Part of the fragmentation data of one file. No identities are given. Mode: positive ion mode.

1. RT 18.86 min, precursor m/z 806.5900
413.310,"999"; 414.308,"628"; 415.337,"352"; 453.336,"466"; 563.374,"282"; 599.370,"397"; 603.365,"187"; 621.363,"537"; 639.449,"187"; 683.381,"791"; 684.153,"676"; 703.388,"659"; 703.994,"339"; 746.468,"204"; 747.519,"308"; 773.621,"381"; 775.633,"203"; 785.423,"194"

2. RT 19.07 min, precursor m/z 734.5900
463.480,"198"; 477.366,"439"; 479.359,"141"; 491.401,"190"; 533.456,"124"; 547.366,"204"; 587.496,"179"; 589.510,"223"; 615.529,"232"; 674.684,"286"; 675.596,"403"; 691.465,"138"; 701.485,"494"; 702.560,"370"; 703.595,"999"; 715.426,"260"; 716.449,"151"; 717.478,"265"

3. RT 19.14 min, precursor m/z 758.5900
385.230,"80"; 419.370,"264"; 453.407,"143"; 507.354,"322"; 523.592,"72"; 551.502,"78"; 557.409,"74"; 571.319,"175"; 581.462,"119"; 639.450,"123"; 645.594,"81"; 685.470,"269"; 698.492,"999"; 699.520,"437"; 725.462,"196"; 726.636,"124"; 739.461,"433"; 744.683,"68"

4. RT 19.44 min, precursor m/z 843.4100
395.312,"34"; 413.312,"297"; 453.326,"221"; 585.625,"43"; 587.579,"59"; 599.272,"999"; 600.373,"135"; 639.317,"605"; 640.406,"70"; 782.476,"98"; 783.576,"115"; 809.639,"34"; 811.615,"83"

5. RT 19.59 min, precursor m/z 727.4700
271.230,"72"; 287.280,"85"; 331.221,"71"; 375.231,"144"; 435.361,"85"; 463.335,"350"; 479.357,"157"; 507.381,"136"; 541.326,"179"; 581.376,"115"; 601.340,"358"; 602.420,"65"; 641.392,"999"; 642.496,"211"; 655.323,"99"; 667.471,"62"; 694.576,"93"; 695.439,"62"

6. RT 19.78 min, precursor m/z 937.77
637.450,"114"; 638.565,"35"; 639.448,"999"; 640.542,"140"; 653.682,"21"; 655.773,"21"; 657.485,"706"; 658.603,"102"; 750.503,"23"; 764.606,"65"; 791.579,"96"; 792.552,"70"; 833.595,"126"; 834.639,"123"; 904.677,"28"; 905.547,"35"

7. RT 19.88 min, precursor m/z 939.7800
321.362,"33"; 639.526,"695"; 640.540,"389"; 641.583,"992"; 642.604,"278"; 657.582,"999"; 658.595,"427"; 659.582,"51"; 683.501,"20"; 862.866,"72"; 881.046,"20"; 900.309,"84"; 907.640,"52"

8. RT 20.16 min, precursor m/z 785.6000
393.426,"277"; 394.420,"236"; 395.250,"151"; 413.214,"694"; 414.306,"143"; 453.322,"400"; 541.233,"954"; 542.368,"100"; 581.350,"650"; 582.400,"120"; 599.368,"999"; 600.383,"150"; 639.372,"563"; 640.474,"209"; 685.562,"101"; 727.352,"118"; 752.408,"109"; 767.459,"210"

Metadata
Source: Mus musculus
MS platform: LTQ FT
Preparation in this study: Tissue sections analysed by nanospray desorption electrospray ionization (nanoDESI) on LTQ FT with data-dependent acquisition; various spray solvents (methanol, acetonitrile, acetone, ethyl acetate) and m/z ranges.
Study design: Mouse embryo tissue sections at embryonic day 12.5 or 15.5 were analysed by nanoDESI mass spectrometry with data-dependent MS/MS. Different embryonic regions (spinal cord, motor pool, limb, abdomen, trunk) and solvents were sampled, covering phospholipids and small metabolites.
Sample: method: nanoDESI, m/z 700-2000; material: trunk tissue section
Dataset: mouse embryo tissue section nanoDESI data dependent collection
Accession: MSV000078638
